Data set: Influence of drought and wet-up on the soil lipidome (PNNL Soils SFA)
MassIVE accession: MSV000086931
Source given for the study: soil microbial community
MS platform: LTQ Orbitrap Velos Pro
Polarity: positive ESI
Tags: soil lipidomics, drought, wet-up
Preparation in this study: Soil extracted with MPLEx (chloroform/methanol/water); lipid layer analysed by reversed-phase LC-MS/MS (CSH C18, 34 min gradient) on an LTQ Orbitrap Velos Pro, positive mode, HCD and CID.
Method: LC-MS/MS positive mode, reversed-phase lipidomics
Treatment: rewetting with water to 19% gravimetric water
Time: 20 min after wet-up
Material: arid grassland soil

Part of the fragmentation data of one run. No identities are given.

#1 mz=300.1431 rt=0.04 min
169.2090 5
187.1828 5
193.2493 5
210.1711 7
215.1655 6
237.0920 7
237.9778 11
239.1909 6
240.0760 11
240.9340 10
243.2775 13
253.1824 10
258.0948 5
265.0583 4
268.1067 6
272.1591 11
282.2312 100
283.1321 83

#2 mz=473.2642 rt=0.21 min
244.9630 15
277.2474 22
347.1985 12
357.1352 29
371.2635 16
373.0377 21
409.0173 17
410.2258 15
411.0451 35
412.8907 35
417.4436 55
424.2459 17
427.2736 18
429.2221 25
445.1017 20
453.2219 19
454.8134 100
456.3443 71

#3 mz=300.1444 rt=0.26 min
150.9938 12
156.0648 7
161.0915 6
182.0065 9
213.2370 8
214.1637 10
225.2216 8
236.1865 13
240.9876 7
255.1473 44
258.1394 9
259.2922 26
264.1874 57
273.0180 9
281.1000 15
282.3011 100
283.2336 98
298.1977 10

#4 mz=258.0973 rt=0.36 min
118.9897 6
140.1819 11
158.0187 4
180.1081 4
197.0147 9
198.0099 6
199.1176 5
200.0724 24
201.1870 13
213.2675 10
229.1498 11
240.2663 100
241.1590 13

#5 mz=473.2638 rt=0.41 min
238.0879 9
310.9480 11
360.3601 10
371.2621 8
399.3746 10
413.3315 32
415.1465 11
417.2966 40
418.7867 17
422.0517 12
428.3894 22
429.1830 25
432.7186 14
447.1149 8
453.0806 26
454.2654 26
455.4308 100
456.4170 54

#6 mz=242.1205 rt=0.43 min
127.9395 3
144.0728 4
145.1323 2
155.0326 6
167.1079 4
182.1815 5
200.8525 12
207.2079 7
224.1875 75
225.1048 100
225.7825 6

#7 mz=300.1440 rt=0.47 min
106.0786 3
126.1673 5
153.0744 5
168.9448 6
204.0590 9
214.0481 10
215.0598 9
227.9940 3
240.0898 37
241.9921 11
255.2132 22
258.0376 4
258.9724 9
268.2614 5
280.1136 12
282.2497 57
283.2452 100
290.9245 6

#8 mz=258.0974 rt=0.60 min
176.1249 15
185.0848 8
185.9925 4
199.0256 7
199.9599 2
201.2041 8
213.9019 6
216.0582 6
222.2524 4
226.2606 4
234.1786 12
240.2661 100
241.2415 40

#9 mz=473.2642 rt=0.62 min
330.1982 7
385.2968 5
397.4406 8
403.4049 9
413.2075 10
414.0275 6
417.3810 17
425.0668 6
427.2668 9
428.5125 23
429.3470 6
431.6855 12
437.4137 11
453.0411 6
454.0629 12
455.1372 100
456.3189 37
464.8961 10

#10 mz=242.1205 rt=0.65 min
141.9688 8
180.1254 21
182.0972 4
183.1306 7
184.1303 6
196.0969 2
198.0294 20
200.8256 12
206.2031 17
207.2112 18
214.1910 8
224.2744 100
225.2342 71

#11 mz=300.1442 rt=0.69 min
75.0681 4
155.1924 4
166.0772 3
167.0210 5
201.1804 9
205.2459 3
207.9196 5
213.1846 11
218.1275 7
219.2037 15
225.1933 4
237.2493 6
238.1747 9
255.2318 15
256.0072 5
265.1740 9
282.2700 100
283.2225 97

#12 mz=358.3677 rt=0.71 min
318.8541 1
328.8512 1
358.3671 100

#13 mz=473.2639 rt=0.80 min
187.1263 9
312.2779 5
327.2503 15
339.3919 8
368.4485 5
371.0171 5
384.9959 16
388.0473 8
389.8069 7
397.2180 6
411.2567 5
412.9911 20
417.2085 22
442.4430 9
443.9588 5
452.9201 6
455.1487 100
456.3079 28

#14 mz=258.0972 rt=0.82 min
123.9877 5
143.0929 11
149.0602 4
156.0066 10
171.1260 14
181.9151 7
196.0955 17
198.8878 12
214.0800 8
215.1407 12
217.0776 16
221.9513 7
223.1456 7
226.1840 10
240.2695 74
241.1512 100

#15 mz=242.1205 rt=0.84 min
106.0645 2
179.1423 1
184.8884 1
196.0412 1
196.1684 1
207.1376 4
213.0452 1
224.1638 2
225.1478 2
242.1202 100

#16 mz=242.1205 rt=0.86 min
109.0732 2
119.1264 8
141.9572 4
158.0924 8
162.9099 4
182.0384 16
183.1389 6
184.0825 5
198.0422 17
200.2096 12
207.2068 18
209.1863 3
214.2089 17
224.2175 89
225.1315 100

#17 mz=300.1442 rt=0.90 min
108.0130 9
174.1412 8
200.1898 18
214.9022 19
217.9210 10
237.2505 23
240.1719 26
241.2804 8
242.1577 16
246.2045 12
255.2763 21
256.1111 24
258.1037 28
265.3174 29
268.2202 13
280.0262 6
282.2808 89
283.2897 100

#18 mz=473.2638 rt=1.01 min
285.1176 12
367.2645 12
393.9948 23
397.0377 12
403.3702 25
411.2397 15
412.8804 29
414.2642 15
415.1315 35
417.3239 11
429.1612 16
431.2932 33
446.2718 14
451.8560 12
452.9777 14
454.0781 49
454.9256 32
455.5347 100

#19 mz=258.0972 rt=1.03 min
100.1031 6
155.1361 6
158.0548 4
163.1821 7
171.0725 8
174.2047 13
198.1475 13
214.1022 6
216.1602 8
223.1507 16
229.1087 13
240.2704 100
241.2268 51
241.8571 19

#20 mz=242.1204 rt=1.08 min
109.1446 2
142.1385 5
154.9709 5
156.1059 2
172.1543 6
178.1754 11
183.2154 4
196.2045 14
197.8404 5
206.1451 3
207.2343 14
212.1254 17
224.1049 97
225.1201 100

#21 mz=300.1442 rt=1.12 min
109.0861 3
184.0751 7
187.1038 5
198.2340 8
201.9440 11
204.9896 7
223.1329 4
237.2308 15
240.2050 30
241.1368 19
242.2703 14
255.2432 2
258.1484 3
259.0531 10
272.9502 8
277.1869 5
282.2919 100
283.2427 90

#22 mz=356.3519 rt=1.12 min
326.8528 1
338.3414 1
356.3514 100

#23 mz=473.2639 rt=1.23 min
226.2516 13
362.3762 10
375.1844 8
385.4370 10
388.2787 11
405.3536 9
413.0407 18
415.4589 22
417.2378 27
427.4755 9
429.3516 13
438.3339 10
445.3630 27
453.0408 8
455.2047 100
456.3678 45
461.3765 19
465.3912 15

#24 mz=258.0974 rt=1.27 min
140.9706 4
142.1873 18
143.1818 9
184.0204 13
212.1566 18
213.8951 6
216.9425 9
223.1089 7
230.2874 26
240.1927 95
241.1207 100
242.1663 9

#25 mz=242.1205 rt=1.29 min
100.1158 6
142.1445 4
156.9342 4
163.1888 10
164.1551 6
172.2001 6
182.0405 19
184.2036 3
197.1833 5
197.8916 6
200.1834 14
206.1888 14
207.1637 25
224.1442 100
225.1135 91

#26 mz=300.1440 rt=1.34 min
148.0977 5
183.1346 8
186.0962 5
202.2319 9
211.1173 8
211.9321 7
242.1603 4
243.2575 4
255.1781 23
258.1311 12
259.0917 12
264.0930 8
265.1719 10
268.2676 10
276.9565 5
280.0674 24
282.1872 100
283.0260 52

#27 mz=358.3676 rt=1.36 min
318.8557 1
328.8518 2
340.3582 1
358.3671 100

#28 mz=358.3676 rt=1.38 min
226.1843 4
248.2294 6
266.2733 6
270.0044 6
277.0880 7
281.9738 6
285.1748 5
295.1427 21
300.0677 9
308.9969 5
313.2394 35
316.1069 11
338.1780 14
339.0014 15
340.2677 84
341.1811 57
341.9229 6
358.3708 100

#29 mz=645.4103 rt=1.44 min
353.3760 17
381.4088 53
387.0662 20
447.1481 19
451.1730 26
459.5002 17
483.5592 18
516.4262 18
563.1823 47
585.4086 30
598.2789 18
599.5079 21
601.5412 48
625.1599 27
626.0822 37
627.1416 100
627.8307 68
628.6469 24

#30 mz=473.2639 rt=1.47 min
225.0859 12
253.2234 10
321.2159 7
356.3191 7
357.1974 14
391.3093 10
398.3640 9
412.8663 8
415.1570 16
417.3483 13
425.0486 9
428.3123 9
429.2107 29
443.1052 9
447.3990 7
454.0113 22
455.2789 100
456.1767 39

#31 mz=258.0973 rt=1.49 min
121.0582 3
142.1226 5
149.0031 7
170.1052 12
176.1256 5
197.9941 7
202.1753 7
213.2169 8
215.9416 11
222.0467 44
240.2285 100
241.3001 51

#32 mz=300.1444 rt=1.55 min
167.1939 5
172.1952 4
188.0786 5
195.0665 4
215.1273 3
236.2793 3
242.1759 8
254.0794 5
255.1820 21
258.9833 4
261.9087 7
264.0891 14
265.2254 5
271.2260 8
282.2885 100
283.1845 69
291.1685 13

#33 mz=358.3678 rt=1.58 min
318.8559 1
328.8509 1
358.3670 100

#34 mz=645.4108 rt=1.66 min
364.3080 25
433.2845 14
460.2947 20
513.3149 13
515.4656 15
529.3740 15
532.3045 19
536.9036 100
563.3744 15
565.2739 15
581.2897 21
585.2111 24
601.7747 15
609.2304 14
613.5812 19
625.4095 13
627.0707 65
628.0349 65

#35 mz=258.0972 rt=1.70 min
128.0382 6
142.1729 41
143.9827 17
177.0888 4
195.1859 5
200.0381 20
202.1248 8
212.1266 27
216.2658 22
223.1733 4
230.2538 44
239.3012 5
240.1665 100
241.1537 75

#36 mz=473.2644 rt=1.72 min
281.1421 10
319.2439 11
323.1084 7
341.4073 8
391.2946 9
397.1694 9
398.8209 8
411.1268 10
415.2067 31
417.2484 28
430.8361 7
437.3020 17
441.9938 10
447.1467 9
453.2674 9
455.1869 100
456.1211 37
464.8418 10

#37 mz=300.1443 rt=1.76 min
106.1369 4
149.0475 4
169.2139 7
209.1324 6
213.1293 4
240.2090 13
241.0695 15
241.8935 6
243.1182 9
247.2074 7
252.2680 5
254.2884 5
254.8896 4
259.0938 13
260.1493 8
265.1800 5
282.2033 63
283.1094 100

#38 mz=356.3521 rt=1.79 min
160.1139 6
210.1485 5
230.2278 4
252.8639 4
268.0526 6
297.2005 8
298.3045 6
299.1222 5
304.0767 5
310.1362 11
311.2143 18
312.1169 6
313.1668 5
338.3092 27
339.1678 40
347.1364 6
347.7450 7
356.3566 100

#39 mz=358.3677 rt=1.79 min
318.8551 1
328.8515 1
340.3582 1
358.3672 100

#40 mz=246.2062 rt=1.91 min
151.1735 15
163.9207 7
177.1931 6
187.1914 6
200.2168 13
214.1838 14
228.1028 97
229.0272 100
237.9220 14

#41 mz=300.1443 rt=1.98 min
102.9597 6
149.1033 5
170.9807 5
173.1482 10
202.1749 10
211.2040 8
212.1568 5
215.1566 5
240.0660 16
240.9933 15
242.2529 11
243.2316 4
255.2861 13
265.0762 13
269.2480 11
270.8179 20
282.1866 37
283.2073 100

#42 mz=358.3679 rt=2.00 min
357.3552 21
358.1527 2
358.1898 1
358.2177 1
358.2359 1
358.2584 1
358.2769 1
358.3671 100
358.4423 1

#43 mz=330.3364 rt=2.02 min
145.1040 2
183.0800 1
186.0578 2
211.0752 1
225.0912 1
238.0613 1
243.1008 1
253.0854 1
256.0734 1
271.0962 2
281.0786 1
288.0986 1
299.0916 1
303.1218 1
312.3250 1
330.3358 100

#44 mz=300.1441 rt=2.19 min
216.1640 8
218.1089 5
220.0789 7
235.1552 4
240.2400 11
242.2224 13
243.1764 4
247.1687 4
251.2404 7
254.2608 7
255.1552 9
258.1301 3
264.1365 11
265.1341 13
272.2940 20
279.8372 10
282.0912 100
283.1335 52

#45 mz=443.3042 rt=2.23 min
172.1330 49
181.0506 51
191.1070 100
209.1146 70
226.1447 77
246.2055 38
254.1359 60
323.0897 76
397.1686 55
411.1176 88
412.1347 52
415.1130 51
415.1541 46
425.2040 44
425.2479 38
425.9867 43
428.1196 82
429.1281 60

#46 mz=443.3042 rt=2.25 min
226.1300 4
305.2192 5
319.2344 3
339.1758 3
379.2674 3
380.2466 5
383.2662 6
385.2936 21
397.3559 8
398.1751 12
399.3387 8
407.2661 14
411.2396 13
415.1707 8
425.2401 100
426.2071 17
432.0418 12
433.8625 3

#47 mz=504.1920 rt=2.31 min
341.1889 4
367.1270 4
440.3242 4
441.3001 6
444.2457 5
457.4057 4
458.3252 8
459.3188 11
460.3151 7
462.3608 4
467.2861 4
468.3128 11
469.2775 7
472.2401 9
476.2132 6
485.3631 34
486.3401 100
487.3155 28

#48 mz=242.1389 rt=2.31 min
133.1010 73
161.0958 84
179.1063 63
184.0635 48
189.0908 84
199.0740 49
207.1012 86
213.0578 66
213.0914 75
214.0642 75
214.0982 71
214.1326 53
224.0686 100
224.0984 69
224.1634 81
225.1110 77
227.0685 58

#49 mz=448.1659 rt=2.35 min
385.2134 5
387.2279 4
388.1867 5
401.2827 6
402.2297 8
403.2237 8
404.1898 8
411.2350 10
412.2185 10
413.1604 4
415.1667 5
416.1480 9
419.2575 5
420.2805 8
429.2538 79
430.2140 100
431.1795 16
448.1704 16

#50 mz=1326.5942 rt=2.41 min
345.0723 50
413.0552 38
431.1491 56
499.1758 39
517.2286 74
603.2723 100
671.2263 33
688.9136 31
689.5322 50
757.3171 34
775.4572 61
793.5128 35
861.4587 44
947.5906 32
1033.5487 36
1119.7524 40
1205.6699 33
1291.7456 59

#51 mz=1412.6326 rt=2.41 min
155.0700 100
173.0806 11
241.1068 12
259.1173 6
320.1686 2
386.9094 2
447.9565 2
455.4194 2
492.8774 2
532.1868 2
540.4321 3
571.0766 2
662.6643 2
691.5541 2
1250.4388 3
1272.2070 2

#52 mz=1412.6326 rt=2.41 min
327.1719 30
345.1140 53
431.1686 71
499.3639 39
517.2678 69
585.2231 49
603.3657 100
671.3881 49
689.4536 97
757.3821 38
775.4275 72
861.5339 48
947.5514 44
1033.4683 40
1119.7246 35
1291.8304 27
1309.8588 37
1377.8668 56

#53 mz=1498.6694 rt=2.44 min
327.0685 43
345.2452 35
413.0475 37
431.2212 88
499.2432 38
517.2844 94
585.2538 49
603.2906 100
689.3333 81
757.4436 34
775.4695 74
843.1705 38
861.5532 62
947.6710 53
1033.5604 63
1119.7604 50
1205.7001 35
1463.5225 80

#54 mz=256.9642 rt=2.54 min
123.1010 12
124.0574 8
155.1566 11
181.0120 100
183.0298 21
195.9738 15
197.1094 18
212.0120 7
215.0923 10
222.1167 7
224.2036 21
225.1859 27
226.1693 11
226.9783 9
238.2437 13
239.1027 84
240.0547 16
243.1210 9

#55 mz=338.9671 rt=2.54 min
123.0242 18
137.0638 19
179.1278 17
180.9669 44
192.9290 45
207.1548 20
209.0237 100
221.1486 25
223.0712 21
237.0745 15
249.2018 16
251.1060 94
256.8961 100
264.9712 39
279.0421 90
281.1172 25
307.1469 59
321.1435 64

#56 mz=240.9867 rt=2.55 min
111.0838 7
122.1502 11
153.0966 11
157.0266 9
159.0455 6
166.0221 6
175.0135 13
181.1335 29
182.0481 19
190.0142 8
193.1603 7
197.0291 9
205.2189 25
208.2484 40
209.1304 45
213.2259 6
223.1276 100
224.1123 22

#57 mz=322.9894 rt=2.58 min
123.0414 2
180.9781 100
191.0677 3
193.0832 8
209.0784 5
235.1303 5
240.9867 22
256.9647 5
258.9968 5
263.1250 4
265.1042 4
265.1399 2
291.1558 3
322.9912 7

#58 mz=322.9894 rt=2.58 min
175.0715 9
180.9811 49
191.1473 9
193.0916 25
209.0851 17
221.2300 12
223.0713 22
235.0522 27
247.0995 15
249.1813 26
263.1320 100
265.1089 22
276.1327 8
281.0567 11
291.1253 34
304.2629 14
305.1769 63
306.1323 9

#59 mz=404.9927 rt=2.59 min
104.9919 100
180.9780 37
240.9868 2
247.0035 16
262.9808 46
322.9895 43

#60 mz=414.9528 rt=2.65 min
193.0644 19
195.0652 18
209.0985 54
211.0917 18
223.1267 16
255.0832 55
256.9036 25
267.1517 37
283.2119 34
285.2045 19
323.2657 16
327.1885 32
329.1860 17
341.2939 47
355.2177 21
383.2473 17
396.2619 20
397.2316 100

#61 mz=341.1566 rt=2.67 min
123.0430 16
136.9938 33
180.9915 26
183.0694 27
193.0170 78
197.1147 19
209.0225 100
211.0224 17
223.1443 16
235.1133 9
249.0904 18
253.0571 33
255.1516 15
267.0905 67
281.0965 28
283.1820 9
309.0975 23
323.1361 56

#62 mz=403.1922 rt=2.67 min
123.0414 60
137.0571 56
138.0650 7
151.0727 13
179.0676 11
179.1039 7
181.0833 24
183.0625 33
195.0989 25
197.0782 87
211.0938 47
255.1200 100
260.9568 32
269.1356 9
271.1144 38
311.1460 6
329.1566 88
385.1622 22

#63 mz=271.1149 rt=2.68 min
98.9747 3
123.0413 25
125.0205 10
137.0571 17
138.0650 4
139.0726 10
181.0831 8
183.0624 10
197.0780 87
197.1123 2
210.0798 15
211.0632 5
211.0849 5
228.0901 2
239.0875 2
239.1240 4
271.1149 100

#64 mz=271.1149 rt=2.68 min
83.0525 5
123.0073 10
125.0668 10
137.0227 29
139.0459 7
179.1260 3
181.1248 10
183.1509 7
197.0536 100
211.0855 8
212.0331 3
213.0898 5
225.1808 4
235.1698 3
239.1550 10
243.1425 3
253.1629 17
254.1454 3

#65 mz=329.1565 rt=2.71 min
123.1009 9
124.9567 2
136.9984 38
138.0665 6
164.9820 6
181.0161 27
183.0063 40
195.0843 7
197.0002 36
237.0826 5
239.0531 12
246.9497 19
255.0869 100
259.1591 3
269.0927 6
271.1133 3
297.1624 3
311.1656 16

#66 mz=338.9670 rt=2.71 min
123.0735 11
181.0772 25
193.1169 27
207.1494 12
208.9957 50
221.2024 15
237.0858 11
239.0458 21
251.1274 47
256.9995 27
265.0867 45
279.1142 51
281.1982 20
295.1768 15
307.1530 25
320.1755 21
321.1767 100
322.2571 17

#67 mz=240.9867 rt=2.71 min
109.1307 3
111.0603 8
139.0821 3
151.1080 6
167.1505 4
177.0922 4
181.0834 19
183.0790 5
193.1656 3
195.0991 10
197.1295 3
199.0154 3
205.2077 6
208.1995 5
209.0368 21
213.0990 6
223.1842 100
224.1729 7

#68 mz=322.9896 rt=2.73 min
123.0415 2
179.0678 3
180.9782 100
191.0680 4
193.0835 7
209.0780 4
235.0938 3
235.1303 5
240.9868 14
249.1088 2
256.9634 3
258.9971 3
263.1257 5
265.1046 7
265.1412 4
291.1565 4
305.1365 4
322.9916 15

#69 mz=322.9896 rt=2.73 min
180.8964 17
191.0807 10
192.9996 11
209.0650 15
221.1511 8
223.0828 8
235.1157 22
249.0919 14
261.0763 7
263.0864 50
265.0853 25
277.1732 12
278.9660 7
287.1787 8
291.1498 35
304.1298 19
305.1283 100
306.2028 7

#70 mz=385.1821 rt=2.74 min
123.0414 71
137.0572 48
179.0677 29
181.0834 45
183.0625 34
193.0831 19
195.0989 25
197.0782 55
211.0939 21
223.0940 16
237.1095 45
240.9868 70
242.9838 63
253.1042 42
255.1201 100
258.9972 20
311.1463 61
367.1509 33

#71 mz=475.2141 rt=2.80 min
255.1681 12
269.1345 8
285.1689 7
327.2411 9
343.2682 8
345.2541 9
375.2261 8
387.3326 33
401.2721 19
415.2152 65
431.2656 8
433.1327 13
439.3351 11
443.2580 33
445.3431 8
456.2854 15
457.2504 100
458.3833 9

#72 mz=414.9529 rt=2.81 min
193.0599 9
209.1227 21
210.9976 9
223.0865 9
255.0827 26
256.9379 12
267.0659 16
283.1613 16
327.2468 17
341.1640 19
355.1980 13
371.1780 9
373.2463 8
379.2144 11
383.1499 12
387.2009 7
396.2365 17
397.2308 100

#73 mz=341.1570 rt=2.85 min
136.9718 29
181.0130 18
183.0877 22
193.0312 71
197.0370 15
209.0161 57
211.0311 13
223.0739 16
249.0513 18
253.0815 26
267.0622 54
281.0738 35
283.1104 13
285.0809 20
305.0887 12
309.0747 23
313.1538 13
323.1359 100

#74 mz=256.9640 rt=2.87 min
111.0580 5
151.0373 5
167.1543 5
171.1897 6
175.0156 5
181.1041 14
183.1362 8
195.2251 6
197.2291 32
199.2518 9
215.1128 6
221.2417 9
225.1140 9
227.2123 11
229.0593 15
238.2040 6
239.0730 100
240.1934 8
